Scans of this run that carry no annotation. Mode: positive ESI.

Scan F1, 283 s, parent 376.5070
<mz_values>130.977 148.987 166.999 201.102 211.061 211.126 223.032 302.125 319.123 320.128 343.161 358.188 359.195 360.184</mz_values>
<intensity_values>26 23 15 7 16 8 19 9 19 7 32 100 30 16</intensity_values>

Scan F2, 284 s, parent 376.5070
<mz_values>112.962 113.029 130.975 148.988 154.992 166.998 211.063 223.031 302.999 319.127 343.165 358.188 359.191 360.194</mz_values>
<intensity_values>25 15 86 78 19 34 34 32 14 26 44 100 51 18</intensity_values>

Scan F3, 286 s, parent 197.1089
<mz_values>70.030 72.045 91.022 98.029 105.003 119.022 124.085 141.115 153.042 154.050 155.057 169.112 180.079 197.107</mz_values>
<intensity_values>56 9 11 58 30 23 63 15 14 100 14 26 12 44</intensity_values>

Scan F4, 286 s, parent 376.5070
<mz_values>76.973 130.975 148.988 166.958 167.000 211.059 211.122 223.032 263.122 319.127 343.161 358.187 359.191 360.191</mz_values>
<intensity_values>14 100 85 13 42 13 14 59 16 24 16 100 23 17</intensity_values>

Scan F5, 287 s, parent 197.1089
<mz_values>70.030 72.047 98.030 100.045 111.999 124.085 141.116 153.042 153.114 154.049 169.114 180.083 195.090 197.110</mz_values>
<intensity_values>39 16 49 12 10 62 13 22 8 100 29 8 9 35</intensity_values>

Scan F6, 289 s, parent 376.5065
<mz_values>130.975 148.988 167.000 223.033 255.217 256.219 358.188 374.320</mz_values>
<intensity_values>6 4 4 5 100 16 6 13</intensity_values>

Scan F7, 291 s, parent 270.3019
<mz_values>102.097 112.962 121.073 130.976 131.979 148.988 158.167 166.999 168.005 176.989 184.183 186.201 211.126 270.301</mz_values>
<intensity_values>3 3 3 20 3 23 6 10 2 7 2 30 2 100</intensity_values>

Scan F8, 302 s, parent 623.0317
<mz_values>289.931 331.944 351.951 393.964 413.971 415.968 455.982 457.980 475.990 477.985 540.004 541.007 558.014 623.032</mz_values>
<intensity_values>6 11 9 24 14 12 20 6 23 36 99 11 31 100</intensity_values>

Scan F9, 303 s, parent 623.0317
<mz_values>289.930 331.943 351.950 393.963 413.970 415.966 455.982 457.979 475.990 477.985 540.004 541.006 558.015 623.031</mz_values>
<intensity_values>7 14 10 23 16 12 19 6 22 36 100 9 31 94</intensity_values>

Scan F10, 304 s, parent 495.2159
<mz_values>105.004 106.007 154.993 171.040 195.064 211.060 212.065 318.118 373.173 374.181 439.151 440.158 478.208 495.216</mz_values>
<intensity_values>63 6 3 2 2 14 2 3 5 3 14 6 6 100</intensity_values>

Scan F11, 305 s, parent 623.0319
<mz_values>289.931 331.943 351.950 393.964 413.970 415.965 455.982 457.978 475.990 477.985 540.003 541.006 558.015 623.031</mz_values>
<intensity_values>6 11 8 23 16 13 21 5 22 41 100 9 33 95</intensity_values>

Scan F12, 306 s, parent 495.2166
<mz_values>105.004 106.007 154.993 171.040 195.064 211.061 212.062 373.176 374.182 439.150 440.155 478.213 479.214 495.216</mz_values>
<intensity_values>56 6 3 3 3 14 3 4 2 13 5 5 2 100</intensity_values>

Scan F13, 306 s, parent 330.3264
<mz_values>70.030 88.043 102.062 106.057 120.987 167.001 286.298 312.313 313.319 330.326</mz_values>
<intensity_values>2 5 2 9 2 2 2 15 2 100</intensity_values>

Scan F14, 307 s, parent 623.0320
<mz_values>289.932 331.943 351.951 393.963 413.971 415.966 455.983 457.978 475.990 477.985 540.004 541.006 558.014 623.032</mz_values>
<intensity_values>7 13 8 23 15 13 19 7 22 40 100 9 34 92</intensity_values>

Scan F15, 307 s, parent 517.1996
<mz_values>140.043 148.992 167.001 171.041 184.049 246.968 333.068 371.156 515.296 515.335 517.199</mz_values>
<intensity_values>1 1 1 1 1 1 1 1 1 1 100</intensity_values>

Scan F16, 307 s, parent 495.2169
<mz_values>105.004 106.007 154.995 195.064 211.060 212.065 373.174 374.183 439.150 440.156 478.213 495.216</mz_values>
<intensity_values>65 7 3 2 10 3 6 4 16 6 5 100</intensity_values>

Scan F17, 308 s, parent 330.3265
<mz_values>70.030 88.043 102.062 106.056 121.009 136.982 148.986 199.007 312.313 330.326</mz_values>
<intensity_values>3 3 4 11 2 2 4 2 16 100</intensity_values>

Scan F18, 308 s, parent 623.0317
<mz_values>289.931 331.944 351.950 393.962 413.970 415.966 455.983 457.976 475.989 477.985 540.004 541.004 558.015 623.032</mz_values>
<intensity_values>7 15 9 26 15 13 23 7 25 43 98 10 34 100</intensity_values>

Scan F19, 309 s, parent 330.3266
<mz_values>100.046 106.054 113.030 130.977 310.298 312.315 328.201 330.328</mz_values>
<intensity_values>5 5 6 6 15 11 6 100</intensity_values>

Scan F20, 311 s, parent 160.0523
<mz_values>92.988 105.040 111.999 112.962 115.024 116.031 117.031 130.039 131.025 131.043 132.055 142.041 143.047 160.052</mz_values>
<intensity_values>8 5 6 6 14 5 20 100 6 9 22 9 24 55</intensity_values>

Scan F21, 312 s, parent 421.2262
<mz_values>105.003 130.975 141.063 146.957 148.988 167.001 203.026 205.019 221.037 222.040 321.132 322.134 419.176 421.225</mz_values>
<intensity_values>7 19 4 38 13 8 14 7 29 6 68 11 43 100</intensity_values>

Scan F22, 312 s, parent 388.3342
<mz_values>70.031 88.044 105.006 114.063 132.075 133.080 135.020 148.993 150.088 225.027 283.250 284.253 388.337</mz_values>
<intensity_values>3 7 3 8 89 5 3 5 9 10 100 24 17</intensity_values>

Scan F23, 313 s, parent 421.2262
<mz_values>98.944 112.962 130.975 146.957 148.987 167.001 203.025 208.060 221.038 269.923 321.133 322.139 419.178 421.225</mz_values>
<intensity_values>5 6 32 63 27 20 12 8 28 6 100 9 51 99</intensity_values>

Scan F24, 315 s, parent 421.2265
<mz_values>105.005 112.963 130.975 146.956 148.988 167.000 203.023 221.037 321.133 393.967 413.971 415.970 419.266 421.225</mz_values>
<intensity_values>19 24 100 50 80 32 14 40 82 15 12 20 12 88</intensity_values>

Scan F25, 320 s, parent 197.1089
<mz_values>70.030 72.046 98.029 100.044 124.085 125.044 135.070 141.113 153.045 154.049 169.110 195.091 197.108</mz_values>
<intensity_values>34 16 67 11 49 5 7 12 9 100 26 7 50</intensity_values>

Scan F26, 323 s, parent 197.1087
<mz_values>70.029 72.046 92.989 98.029 100.046 111.997 124.085 141.114 153.041 154.049 155.054 169.112 180.079 197.109</mz_values>
<intensity_values>44 21 5 72 15 14 48 19 18 100 8 51 6 71</intensity_values>

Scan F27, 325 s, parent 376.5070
<mz_values>149.071 342.153 342.654 344.152 349.671 350.168 358.170 358.670 359.172 359.670 365.680 366.182 374.183 374.685</mz_values>
<intensity_values>25 12 9 10 17 10 100 36 18 9 52 19 80 38</intensity_values>

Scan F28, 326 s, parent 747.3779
<mz_values>195.064 211.060 353.142 489.278 517.277 518.281 535.284 537.302 568.281 691.314 692.317 730.375 731.374 747.378</mz_values>
<intensity_values>2 3 1 1 2 2 1 2 2 2 1 1 1 100</intensity_values>

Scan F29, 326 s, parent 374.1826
<mz_values>149.072 195.067 283.249 330.137 344.151 346.150 349.665 357.178 358.169 358.670 359.174 365.680 366.186 374.182</mz_values>
<intensity_values>31 11 76 11 21 13 18 12 100 53 16 56 15 97</intensity_values>

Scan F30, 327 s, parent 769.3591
<mz_values>469.328 543.248 556.261 557.262 558.276 559.273 574.270 575.269 590.267 751.353 752.357 753.364 754.348 769.360</mz_values>
<intensity_values>3 3 10 3 13 4 8 4 4 13 26 14 6 100</intensity_values>

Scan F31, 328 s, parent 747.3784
<mz_values>195.063 211.061 353.149 372.168 517.278 518.281 520.291 534.277 535.278 537.301 568.283 691.318 730.370 747.378</mz_values>
<intensity_values>3 3 1 1 1 2 1 2 1 3 2 3 3 100</intensity_values>

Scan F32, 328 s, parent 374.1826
<mz_values>149.072 195.066 283.250 292.118 346.150 349.667 350.168 358.168 358.670 359.172 365.680 366.183 366.682 374.182</mz_values>
<intensity_values>29 12 30 10 13 17 12 98 48 14 27 33 13 100</intensity_values>

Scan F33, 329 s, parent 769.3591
<mz_values>427.145 428.143 470.330 509.457 510.451 556.264 574.265 590.267 751.349 752.355 753.358 766.410 767.358 769.361</mz_values>
<intensity_values>39 11 7 13 9 5 7 7 11 16 11 5 8 100</intensity_values>

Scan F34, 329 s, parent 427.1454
<mz_values>98.954 111.999 130.975 136.050 309.266 310.269 311.280 324.314 325.319 385.227 427.145</mz_values>
<intensity_values>3 3 3 2 22 4 3 15 7 2 100</intensity_values>

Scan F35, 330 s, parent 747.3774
<mz_values>133.058 194.983 195.061 211.061 315.096 367.258 368.255 385.230 406.280 518.284 537.297 583.249 691.326 747.376</mz_values>
<intensity_values>4 8 5 3 4 3 5 4 4 6 4 4 3 100</intensity_values>

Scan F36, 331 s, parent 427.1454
<mz_values>135.020 149.107 171.038 309.270 311.284 324.315 325.316 385.226 425.204 427.145</mz_values>
<intensity_values>3 3 11 10 6 7 7 3 6 100</intensity_values>

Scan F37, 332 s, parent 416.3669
<mz_values>283.250 284.254 297.267 298.270 299.272 416.364</mz_values>
<intensity_values>35 10 100 27 3 9</intensity_values>

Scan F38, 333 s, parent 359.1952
<mz_values>133.075 138.996 147.055 153.012 161.074 162.081 163.086 167.030 167.064 193.047 195.064 196.067 340.348 343.163</mz_values>
<intensity_values>25 80 10 44 25 35 9 8 9 14 100 12 10 29</intensity_values>

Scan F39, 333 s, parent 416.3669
<mz_values>119.058 283.250 284.255 297.266 298.270 416.364</mz_values>
<intensity_values>4 85 25 100 34 8</intensity_values>

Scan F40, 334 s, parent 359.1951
<mz_values>133.075 138.995 153.013 161.075 162.081 167.032 167.068 179.031 180.040 193.049 195.064 196.067 340.346 343.162</mz_values>
<intensity_values>16 61 31 9 31 8 6 7 9 12 100 7 12 19</intensity_values>

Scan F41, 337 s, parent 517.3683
<mz_values>104.076 129.078 132.076 323.245 438.349 439.352 515.220 515.270 515.340 515.390 517.368</mz_values>
<intensity_values>2 2 1 1 10 3 1 2 1 1 100</intensity_values>

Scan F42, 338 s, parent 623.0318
<mz_values>289.930 331.944 351.950 393.963 413.970 415.966 455.982 457.978 475.989 477.985 540.004 541.006 558.015 623.031</mz_values>
<intensity_values>5 12 9 22 13 13 20 6 22 40 100 10 30 97</intensity_values>

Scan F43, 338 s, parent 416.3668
<mz_values>70.030 88.044 114.063 132.076 133.078 150.088 297.265 311.283 312.287 416.367</mz_values>
<intensity_values>5 4 8 80 6 6 4 100 27 21</intensity_values>

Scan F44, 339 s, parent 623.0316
<mz_values>289.931 331.943 351.950 393.964 413.970 415.966 455.982 457.977 475.989 477.985 540.004 541.007 558.015 623.032</mz_values>
<intensity_values>6 10 9 23 15 14 19 5 22 39 100 9 31 99</intensity_values>

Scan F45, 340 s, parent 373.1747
<mz_values>133.075 138.995 149.072 153.013 161.073 162.080 177.069 178.078 179.084 193.048 195.064 196.068 311.282 373.174</mz_values>
<intensity_values>15 41 16 32 17 25 11 13 15 12 100 11 13 35</intensity_values>

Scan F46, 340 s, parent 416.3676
<mz_values>88.044 114.062 132.076 133.078 150.089 311.283 312.285 416.365</mz_values>
<intensity_values>4 11 75 7 5 100 23 22</intensity_values>

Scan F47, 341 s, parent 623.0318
<mz_values>289.929 331.943 351.951 393.963 413.971 415.967 455.982 457.979 475.990 477.985 540.004 541.006 558.015 623.032</mz_values>
<intensity_values>5 12 9 21 13 12 18 5 20 37 96 9 30 100</intensity_values>

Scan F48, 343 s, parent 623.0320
<mz_values>331.944 351.950 393.963 413.970 415.966 455.983 457.978 475.989 477.986 540.004 541.006 558.015 620.443 623.032</mz_values>
<intensity_values>12 8 20 13 12 18 6 20 38 100 10 31 7 100</intensity_values>

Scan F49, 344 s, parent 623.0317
<mz_values>289.930 331.943 351.951 393.963 413.970 415.966 455.982 457.979 475.989 477.985 540.004 541.006 558.015 623.032</mz_values>
<intensity_values>6 11 7 20 12 11 19 6 21 36 94 9 30 100</intensity_values>

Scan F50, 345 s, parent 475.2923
<mz_values>105.003 138.996 153.011 195.064 245.046 251.032 252.035 307.098 308.099 311.285 363.163 364.168 419.229 473.319</mz_values>
<intensity_values>29 10 5 43 27 94 16 100 16 8 73 18 4 7</intensity_values>

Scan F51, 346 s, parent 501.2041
<mz_values>132.078 214.033 395.160 396.159 499.280 499.363 501.202</mz_values>
<intensity_values>4 4 41 10 6 7 100</intensity_values>

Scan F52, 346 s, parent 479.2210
<mz_values>105.004 106.007 138.996 153.013 162.083 195.064 196.067 223.046 229.069 230.023 245.047 246.048 301.113 302.118</mz_values>
<intensity_values>93 6 30 13 9 100 13 9 9 6 62 14 28 7</intensity_values>

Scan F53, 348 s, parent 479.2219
<mz_values>105.003 106.007 138.995 153.012 193.048 195.064 196.070 223.046 225.026 230.022 245.048 246.050 299.048 301.114</mz_values>
<intensity_values>82 9 28 10 6 100 11 11 13 9 64 10 16 22</intensity_values>

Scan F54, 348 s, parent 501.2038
<mz_values>249.095 295.101 311.283 395.159 396.157 498.277 498.372 499.361 501.205</mz_values>
<intensity_values>6 6 9 32 11 6 8 7 100</intensity_values>

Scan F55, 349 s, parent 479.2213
<mz_values>105.004 106.007 138.995 153.013 161.074 193.046 195.063 223.047 225.025 245.046 251.032 299.047 301.114 308.102</mz_values>
<intensity_values>100 16 29 20 19 10 91 25 17 44 13 27 15 14</intensity_values>

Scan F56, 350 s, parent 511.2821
<mz_values>207.116 234.052 235.056 252.064 253.067 256.251 283.254 300.194 311.284 327.127 328.133 469.321 509.337 511.284</mz_values>
<intensity_values>14 100 23 45 8 12 8 8 12 31 10 14 7 8</intensity_values>

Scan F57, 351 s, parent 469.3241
<mz_values>123.091 171.040 188.997 211.116 311.280 329.165 380.378 467.300 469.323</mz_values>
<intensity_values>7 7 7 5 5 10 9 7 100</intensity_values>

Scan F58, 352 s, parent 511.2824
<mz_values>207.119 234.052 235.058 236.048 252.065 253.070 256.247 283.250 284.253 300.190 327.125 328.134 469.326 511.277</mz_values>
<intensity_values>16 100 29 10 43 11 9 17 8 11 25 8 18 14</intensity_values>

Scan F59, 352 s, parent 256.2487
<mz_values>74.025 81.036 85.068 88.043 102.061 111.052 116.078 130.096 144.112 158.128 172.151 186.162 200.188 256.248</mz_values>
<intensity_values>1 1 1 12 9 1 5 3 2 1 1 2 1 100</intensity_values>

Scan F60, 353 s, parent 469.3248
<mz_values>188.994 311.284 329.162 330.161 380.374 466.338 467.261 467.298 469.323</mz_values>
<intensity_values>4 8 14 6 6 4 5 5 100</intensity_values>

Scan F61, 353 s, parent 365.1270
<mz_values>148.998 166.055 279.067 324.317 363.165 365.126</mz_values>
<intensity_values>100 7 6 13 6 39</intensity_values>

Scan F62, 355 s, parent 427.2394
<mz_values>167.010 167.083 168.043 188.997 301.129 311.284 312.286 315.110 316.111 324.315 385.226 425.210 425.279 427.239</mz_values>
<intensity_values>4 14 8 8 12 100 18 14 9 7 6 4 5 60</intensity_values>

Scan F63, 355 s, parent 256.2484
<mz_values>69.035 74.026 81.037 83.051 88.044 97.069 100.043 102.061 116.078 130.094 144.114 172.148 195.094 256.249</mz_values>
<intensity_values>1 3 1 1 11 2 2 6 2 3 2 2 1 100</intensity_values>

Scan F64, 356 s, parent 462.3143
<mz_values>148.999 167.031 218.035 284.998 333.158 350.183 351.189 352.203 367.251 459.318 459.377 460.293 460.392 462.314</mz_values>
<intensity_values>3 1 1 1 1 14 2 2 1 1 1 1 1 100</intensity_values>

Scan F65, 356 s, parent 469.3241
<mz_values>95.054 171.040 240.121 311.285 312.288 330.166 368.344 369.346 380.382 466.332 467.256 467.299 469.323</mz_values>
<intensity_values>4 4 4 33 6 8 20 6 7 10 5 9 100</intensity_values>

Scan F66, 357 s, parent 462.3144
<mz_values>221.023 225.019 333.156 350.184 351.187 352.194 459.350 460.345 462.314</mz_values>
<intensity_values>1 1 1 13 4 2 1 1 100</intensity_values>

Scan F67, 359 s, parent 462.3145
<mz_values>149.000 171.042 171.113 238.055 333.155 334.163 350.185 351.188 352.197 353.194 459.301 459.346 460.313 462.314</mz_values>
<intensity_values>1 1 1 1 1 1 15 3 1 1 1 1 1 100</intensity_values>

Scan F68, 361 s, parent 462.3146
<mz_values>148.998 220.046 238.050 333.153 335.174 350.184 351.188 352.198 459.272 459.304 459.340 460.326 462.314</mz_values>
<intensity_values>1 1 1 2 1 12 2 1 1 2 1 1 100</intensity_values>

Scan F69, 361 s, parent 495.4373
<mz_values>81.036 95.054 97.070 105.004 106.007 109.071 110.076 123.090 133.060 195.064 211.127 301.116 455.318 493.338</mz_values>
<intensity_values>8 6 5 100 10 6 4 6 5 21 7 4 4 4</intensity_values>

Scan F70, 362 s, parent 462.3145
<mz_values>95.055 148.998 171.117 193.064 333.157 350.186 351.187 352.201 459.296 459.346 460.242 460.307 460.344 462.314</mz_values>
<intensity_values>1 3 1 1 1 11 1 2 3 5 1 1 2 100</intensity_values>

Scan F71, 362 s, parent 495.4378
<mz_values>81.036 95.055 105.003 106.008 109.073 111.089 123.090 209.044 493.202 493.304 495.435</mz_values>
<intensity_values>3 7 100 11 4 3 5 4 7 7 17</intensity_values>

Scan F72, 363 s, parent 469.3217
<mz_values>102.061 311.282 312.287 328.310 329.163 330.166 368.344 369.346 380.378 466.320 467.224 467.302 467.330 469.319</mz_values>
<intensity_values>8 39 8 5 14 3 58 12 9 5 4 5 6 100</intensity_values>

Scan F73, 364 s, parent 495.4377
<mz_values>85.068 95.055 97.070 105.004 106.010 109.071 123.091 197.173 209.043 329.163 493.199 493.304 493.353 495.439</mz_values>
<intensity_values>4 10 4 100 7 10 7 4 5 5 6 5 6 29</intensity_values>

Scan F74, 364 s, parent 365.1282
<mz_values>148.999 150.002 166.054 251.037 324.316 363.171 365.125</mz_values>
<intensity_values>100 5 4 5 12 6 46</intensity_values>

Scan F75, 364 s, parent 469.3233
<mz_values>102.061 128.081 311.283 312.286 328.311 329.161 330.162 368.343 369.346 380.382 381.384 467.215 467.316 469.322</mz_values>
<intensity_values>4 2 18 6 6 13 3 37 11 13 5 3 3 100</intensity_values>

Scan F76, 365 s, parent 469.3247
<mz_values>102.062 163.055 181.061 311.283 328.311 329.127 329.162 368.344 369.347 380.381 381.384 466.539 467.290 469.323</mz_values>
<intensity_values>7 5 5 47 8 6 30 40 7 19 5 5 7 100</intensity_values>

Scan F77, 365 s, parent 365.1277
<mz_values>107.056 147.092 149.000 150.005 165.046 166.055 243.082 324.316 363.162 365.127</mz_values>
<intensity_values>12 10 100 17 8 11 9 19 19 49</intensity_values>

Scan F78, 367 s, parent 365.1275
<mz_values>148.999 150.002 159.095 243.087 324.318 363.242 365.126</mz_values>
<intensity_values>100 6 6 6 8 7 45</intensity_values>

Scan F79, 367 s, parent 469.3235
<mz_values>102.061 123.088 170.988 188.995 311.283 329.163 368.345 380.380 381.383 467.253 467.310 469.322</mz_values>
<intensity_values>5 4 4 4 8 19 24 8 5 5 6 100</intensity_values>

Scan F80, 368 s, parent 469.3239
<mz_values>105.040 161.108 188.995 311.278 329.160 330.164 368.342 369.348 380.384 381.385 467.248 467.293 467.384 469.324</mz_values>
<intensity_values>5 4 4 5 21 5 15 4 11 4 7 8 4 100</intensity_values>

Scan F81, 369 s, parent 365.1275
<mz_values>91.022 148.998 150.001 166.055 167.012 209.060 324.311 363.199 365.126</mz_values>
<intensity_values>10 100 8 20 10 15 13 11 45</intensity_values>

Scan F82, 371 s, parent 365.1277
<mz_values>148.998 167.011 284.281 324.317 363.150 363.232 365.125</mz_values>
<intensity_values>100 6 6 13 6 7 34</intensity_values>

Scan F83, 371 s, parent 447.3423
<mz_values>85.069 132.075 148.999 150.003 311.282 312.288 325.291 339.316 444.338 444.392 444.440 445.289 445.319 447.339</mz_values>
<intensity_values>13 6 100 14 25 6 4 9 5 5 4 5 9 6</intensity_values>

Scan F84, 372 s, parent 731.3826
<mz_values>194.983 195.064 211.060 511.193 520.298 521.298 522.302 658.318 675.317 676.322 714.381 715.384 716.385 731.382</mz_values>
<intensity_values>3 1 2 1 6 2 1 1 3 2 6 2 1 100</intensity_values>

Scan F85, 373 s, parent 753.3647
<mz_values>365.131 469.322 558.276 750.420 750.543 751.513 753.365</mz_values>
<intensity_values>1 1 1 1 1 1 100</intensity_values>

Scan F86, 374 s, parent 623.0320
<mz_values>289.930 331.943 351.951 393.962 413.970 415.966 455.983 457.978 475.989 477.985 540.004 541.006 558.015 623.031</mz_values>
<intensity_values>7 10 8 22 13 14 19 6 21 38 99 10 33 100</intensity_values>

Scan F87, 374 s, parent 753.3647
<mz_values>184.051 365.130 385.226 393.286 469.326 558.274 559.276 579.543 750.405 750.534 751.463 751.505 751.605 753.365</mz_values>
<intensity_values>1 2 2 1 1 2 1 1 1 1 1 1 1 100</intensity_values>

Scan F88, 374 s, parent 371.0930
<mz_values>266.984 268.249 268.964 283.022 283.251 284.996 285.992 299.048 324.314 325.317 368.417 369.115 369.284 369.418</mz_values>
<intensity_values>5 9 5 3 8 14 4 6 8 3 100 3 4 38</intensity_values>

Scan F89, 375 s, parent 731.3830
<mz_values>194.984 195.064 211.061 520.297 521.302 522.301 658.318 675.321 676.319 677.321 714.381 715.382 716.387 731.382</mz_values>
<intensity_values>2 1 2 7 3 1 2 4 1 1 7 3 1 100</intensity_values>

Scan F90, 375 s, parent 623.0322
<mz_values>289.932 331.944 351.951 393.964 413.970 415.966 455.982 457.979 475.989 477.986 540.004 541.007 558.015 623.031</mz_values>
<intensity_values>6 11 8 23 14 14 19 5 21 39 100 9 33 99</intensity_values>

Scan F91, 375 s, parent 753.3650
<mz_values>337.098 365.121 385.230 393.289 469.327 558.275 559.284 579.538 736.367 750.414 750.523 751.503 751.612 753.365</mz_values>
<intensity_values>1 1 2 1 2 3 1 2 1 1 1 2 1 100</intensity_values>

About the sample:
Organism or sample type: Staphylococcus sp.
MS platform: impact HD
Material: culture extract of skin isolate
Setting: human skin isolate
Extract: SPE HLB, 100% MeOH elution
Medium: TSB
Title: Human Skin Microbiome Isolates
Tags: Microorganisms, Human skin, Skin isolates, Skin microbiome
